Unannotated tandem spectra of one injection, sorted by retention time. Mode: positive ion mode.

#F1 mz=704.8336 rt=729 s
Mass: 117.089; 186.125; 233.176; 351.226; 380.246; 389.256; 409.268; 409.771; 438.289; 438.791; 439.291; 447.295; 467.308; 468.311; 496.332; 496.831; 505.337; 525.354; 525.841; 554.380; 563.380; 583.397; 583.895; 607.390; 621.421; 641.509; 679.464; 680.465
RA: 50; 28; 28; 37; 44; 34; 83; 35; 77; 58; 32; 81; 100; 33; 69; 47; 64; 60; 29; 46; 57; 45; 28; 26; 68; 33; 91; 50

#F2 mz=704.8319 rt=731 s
Mass: 157.104; 175.135; 186.124; 313.199; 351.224; 380.246; 380.752; 389.252; 409.265; 409.773; 429.285; 438.289; 438.789; 447.293; 467.310; 467.818; 496.331; 505.336; 506.344; 525.349; 525.858; 554.370; 554.874; 563.379; 583.394; 621.417; 679.463; 680.462
RA: 25; 35; 35; 28; 27; 65; 53; 83; 77; 43; 25; 100; 34; 88; 74; 32; 83; 72; 27; 49; 58; 57; 30; 68; 38; 67; 79; 31

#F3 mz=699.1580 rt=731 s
Mass: 117.092; 175.133; 186.127; 233.175; 313.199; 371.237; 380.247; 380.750; 389.250; 409.268; 409.771; 437.284; 438.289; 438.786; 447.294; 467.308; 467.810; 468.314; 496.333; 505.329; 525.347; 525.854; 554.375; 554.878; 563.376; 583.393; 621.420; 679.463
RA: 24; 19; 15; 15; 18; 20; 46; 21; 41; 59; 17; 16; 100; 21; 31; 58; 33; 15; 40; 25; 50; 28; 29; 21; 21; 31; 20; 27

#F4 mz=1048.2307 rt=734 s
Mass: 99.080; 117.092; 157.121; 175.136; 186.125; 233.177; 273.187; 331.213; 389.255; 447.296; 505.336; 563.377; 621.422; 622.428; 679.462; 680.454; 737.504; 795.548; 796.569; 853.587; 854.605; 911.624; 912.632; 969.669; 1045.269; 1045.744; 1046.682; 1048.231
RA: 2; 1; 2; 1; 1; 1; 1; 1; 1; 2; 2; 2; 1; 1; 3; 1; 5; 3; 1; 3; 1; 2; 1; 1; 1; 1; 1; 100

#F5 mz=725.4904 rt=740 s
Mass: 148.999; 438.288; 447.286; 496.830; 685.435; 686.438; 706.145; 706.487; 706.813; 710.126; 725.496
RA: 4; 4; 4; 4; 27; 10; 20; 11; 5; 5; 100

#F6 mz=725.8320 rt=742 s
Mass: 117.090; 380.249; 409.267; 447.274; 467.312; 496.331; 496.853; 497.335; 505.341; 525.350; 525.852; 583.395; 612.422; 621.429; 679.459; 685.441; 686.445; 706.155; 706.474; 706.817; 723.470; 725.831
RA: 4; 2; 4; 2; 7; 3; 2; 2; 3; 3; 3; 2; 2; 2; 2; 9; 5; 7; 5; 2; 2; 100

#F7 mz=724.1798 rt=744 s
Mass: 117.092; 186.123; 351.224; 380.244; 409.267; 438.287; 447.298; 466.300; 467.302; 467.811; 496.337; 496.827; 505.329; 525.355; 554.875; 621.414; 679.473; 685.438; 686.444; 706.141
RA: 20; 22; 27; 48; 38; 30; 48; 25; 35; 29; 27; 26; 34; 21; 31; 19; 28; 100; 50; 19

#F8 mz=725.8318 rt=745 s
Mass: 148.997; 157.124; 186.121; 351.226; 380.248; 380.747; 389.249; 409.264; 438.287; 438.787; 447.289; 467.312; 467.813; 496.336; 496.830; 505.332; 506.342; 525.349; 525.849; 554.380; 563.376; 583.393; 621.415; 679.460; 685.438; 686.436; 706.146; 725.831
RA: 1; 1; 1; 2; 3; 1; 2; 3; 3; 1; 3; 3; 1; 2; 1; 2; 1; 2; 1; 1; 1; 2; 1; 2; 4; 2; 1; 100

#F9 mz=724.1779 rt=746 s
Mass: 117.089; 186.124; 351.221; 380.249; 389.249; 409.266; 409.770; 438.293; 447.294; 466.293; 467.311; 467.807; 468.311; 496.327; 496.825; 505.326; 525.352; 525.855; 526.354; 554.371; 563.376; 612.418; 621.429; 679.462; 685.436; 686.439; 721.508
RA: 24; 20; 19; 31; 40; 43; 22; 28; 27; 18; 47; 26; 16; 65; 19; 21; 27; 26; 24; 46; 40; 30; 43; 49; 100; 49; 19

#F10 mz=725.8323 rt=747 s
Mass: 186.123; 233.174; 313.201; 351.226; 371.239; 380.241; 380.745; 389.251; 409.265; 409.775; 438.290; 438.791; 447.296; 467.307; 467.809; 496.329; 496.836; 505.337; 525.349; 554.371; 563.375; 583.391; 621.419; 679.464; 680.464; 685.435; 686.436; 725.831
RA: 1; 1; 2; 2; 1; 2; 1; 2; 3; 1; 4; 2; 3; 3; 2; 3; 2; 2; 3; 2; 1; 2; 2; 2; 1; 3; 1; 100

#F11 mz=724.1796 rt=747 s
Mass: 117.091; 157.104; 175.131; 186.128; 371.247; 380.243; 380.749; 389.254; 409.268; 409.765; 438.288; 438.787; 447.290; 467.312; 467.811; 496.332; 505.337; 525.353; 525.847; 554.365; 554.874; 563.382; 612.409; 621.425; 679.463; 680.465; 685.438; 686.445
RA: 30; 34; 26; 24; 22; 66; 25; 33; 32; 30; 73; 37; 68; 100; 32; 72; 35; 54; 23; 35; 24; 45; 36; 31; 58; 25; 75; 25

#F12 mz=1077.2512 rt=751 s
Mass: 157.122; 206.142; 215.149; 505.340; 621.418; 679.462; 737.507; 738.501; 795.551; 796.567; 853.588; 854.576; 911.616; 1075.734; 1077.250
RA: 2; 2; 2; 3; 3; 4; 3; 3; 3; 2; 2; 2; 2; 2; 100

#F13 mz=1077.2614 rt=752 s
Mass: 115.076; 117.091; 157.123; 175.129; 331.211; 621.422; 679.460; 738.517; 795.544; 853.592; 911.629; 969.681; 1074.304; 1074.772; 1075.720; 1077.253
RA: 2; 4; 2; 2; 2; 2; 3; 2; 2; 3; 2; 2; 2; 2; 2; 100

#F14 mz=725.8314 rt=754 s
Mass: 331.208; 342.216; 351.226; 380.246; 389.254; 409.271; 409.773; 438.288; 438.792; 447.296; 467.308; 467.809; 496.329; 496.830; 505.335; 525.352; 525.854; 554.370; 554.869; 563.380; 583.393; 621.417; 622.427; 679.462; 680.466; 685.439; 686.442; 725.831
RA: 1; 1; 1; 2; 2; 2; 1; 3; 2; 2; 4; 1; 3; 1; 1; 2; 1; 2; 1; 1; 1; 2; 1; 2; 1; 1; 1; 100

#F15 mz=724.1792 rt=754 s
Mass: 157.103; 186.125; 351.226; 371.239; 380.247; 389.250; 409.267; 409.769; 429.280; 438.287; 438.790; 447.298; 467.310; 467.814; 496.331; 496.834; 505.335; 525.354; 525.855; 554.372; 554.871; 555.378; 563.377; 583.391; 621.419; 679.463; 685.438
RA: 32; 29; 44; 35; 61; 50; 100; 48; 25; 66; 29; 72; 85; 65; 79; 27; 58; 75; 26; 53; 32; 23; 48; 27; 60; 46; 44

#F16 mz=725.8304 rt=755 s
Mass: 99.081; 157.102; 175.133; 186.124; 313.198; 342.223; 351.227; 380.245; 380.750; 389.255; 409.265; 409.769; 438.291; 438.791; 447.294; 467.311; 467.810; 496.329; 496.832; 505.328; 525.350; 525.848; 563.380; 583.384; 621.417; 679.457; 685.436; 725.831
RA: 1; 1; 1; 1; 1; 1; 1; 2; 1; 1; 3; 1; 3; 1; 1; 4; 3; 3; 1; 1; 2; 1; 1; 1; 2; 2; 1; 100

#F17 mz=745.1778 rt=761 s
Mass: 380.244; 525.848; 725.492; 725.837; 726.172; 726.493; 743.590; 745.178
RA: 6; 7; 17; 23; 9; 6; 8; 100

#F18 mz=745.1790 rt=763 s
Mass: 380.249; 409.268; 409.770; 438.292; 438.792; 496.330; 505.330; 622.415; 725.489; 725.830; 726.165; 745.177
RA: 4; 5; 3; 5; 4; 5; 6; 3; 4; 18; 9; 100

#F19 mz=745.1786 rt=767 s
Mass: 99.081; 215.145; 371.242; 380.247; 389.250; 409.268; 438.287; 438.783; 447.296; 467.307; 467.803; 496.327; 496.832; 505.338; 525.352; 554.374; 554.867; 563.383; 612.916; 621.426; 622.426; 641.445; 679.456; 725.498; 737.497; 738.507; 743.544; 745.178
RA: 1; 1; 1; 2; 2; 4; 2; 2; 3; 2; 2; 2; 1; 2; 2; 3; 1; 1; 1; 2; 1; 1; 2; 1; 3; 1; 1; 100

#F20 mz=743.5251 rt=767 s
Mass: 157.118; 351.216; 380.245; 389.254; 409.264; 438.293; 438.791; 447.297; 467.308; 467.812; 496.332; 496.834; 505.330; 525.341; 554.371; 563.380; 621.413; 679.456; 725.835; 737.469; 737.504
RA: 44; 49; 52; 47; 100; 96; 36; 78; 73; 59; 44; 68; 50; 54; 47; 38; 44; 56; 71; 35; 58

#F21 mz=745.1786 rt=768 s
Mass: 117.090; 186.124; 351.224; 371.238; 380.251; 389.244; 400.259; 409.267; 438.288; 439.292; 447.292; 467.311; 467.808; 496.333; 496.830; 505.342; 525.355; 554.365; 583.394; 583.887; 621.405; 621.435; 622.417; 679.457; 737.500; 738.500; 743.487; 745.177
RA: 2; 2; 2; 1; 2; 1; 1; 3; 3; 2; 2; 3; 2; 3; 2; 1; 2; 1; 2; 1; 1; 1; 1; 3; 2; 1; 1; 100

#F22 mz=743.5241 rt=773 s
Mass: 117.094; 186.125; 313.197; 351.228; 380.249; 389.250; 409.266; 409.766; 438.289; 438.788; 439.288; 447.294; 467.310; 467.811; 496.329; 496.829; 505.336; 525.346; 525.851; 554.372; 554.876; 563.384; 583.397; 583.890; 621.419; 679.462; 737.500; 738.514
RA: 21; 36; 28; 33; 33; 44; 68; 24; 77; 47; 26; 37; 92; 65; 100; 44; 61; 56; 22; 59; 25; 32; 37; 26; 37; 37; 52; 33

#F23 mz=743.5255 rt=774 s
Mass: 117.090; 175.129; 342.216; 351.224; 371.243; 380.250; 389.252; 409.268; 438.288; 438.785; 447.294; 467.307; 467.810; 496.331; 496.829; 505.332; 525.351; 525.850; 526.349; 554.373; 554.872; 563.386; 583.389; 621.415; 679.456; 680.465; 737.501; 738.505
RA: 34; 27; 21; 35; 25; 46; 50; 67; 68; 31; 57; 100; 38; 46; 43; 29; 59; 27; 27; 37; 23; 32; 44; 37; 39; 21; 48; 22

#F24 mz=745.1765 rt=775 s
Mass: 117.091; 313.198; 342.222; 351.219; 380.243; 380.745; 389.250; 409.267; 438.287; 438.791; 447.292; 467.307; 467.812; 468.305; 496.329; 496.832; 505.335; 525.347; 525.851; 554.372; 554.876; 563.369; 583.392; 612.410; 621.427; 679.458; 737.501; 745.177
RA: 1; 1; 1; 1; 1; 1; 1; 3; 3; 2; 2; 3; 2; 1; 3; 2; 1; 1; 2; 2; 1; 1; 1; 1; 1; 2; 2; 100

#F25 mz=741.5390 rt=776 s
Mass: 117.089; 175.131; 351.224; 380.250; 389.251; 409.266; 409.767; 438.286; 438.790; 439.293; 447.292; 467.307; 467.811; 468.307; 496.330; 496.831; 505.332; 525.353; 525.848; 554.375; 554.873; 563.373; 583.387; 583.895; 621.417; 679.458; 737.498; 738.504
RA: 27; 32; 30; 57; 66; 74; 48; 98; 59; 24; 46; 57; 75; 33; 100; 64; 40; 63; 44; 37; 33; 25; 31; 28; 32; 38; 42; 42

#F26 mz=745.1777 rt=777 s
Mass: 175.134; 313.194; 342.225; 380.243; 380.746; 389.250; 409.267; 409.767; 438.287; 438.789; 447.292; 467.309; 467.814; 468.309; 496.331; 496.831; 505.330; 525.352; 525.853; 554.369; 554.872; 563.372; 583.898; 621.419; 679.458; 680.464; 737.504; 745.178
RA: 1; 1; 1; 2; 1; 2; 3; 1; 3; 2; 3; 4; 1; 1; 3; 2; 2; 3; 2; 2; 1; 2; 1; 1; 1; 1; 2; 100

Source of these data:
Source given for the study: food metagenome
Mass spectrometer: maXis
Study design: Grain, plant, animal-feed and complex food samples from the Global FoodOmics project were profiled by untargeted LC-MS/MS. The design is a survey of many different foods with no intervention.
Method: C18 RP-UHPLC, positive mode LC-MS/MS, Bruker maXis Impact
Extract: ethanol
Material: Grain_mixtures_zoo_foods_soy_base
Food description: High Cu herbivore pellet
Project: GFOP - Food - Plate22 grain complex
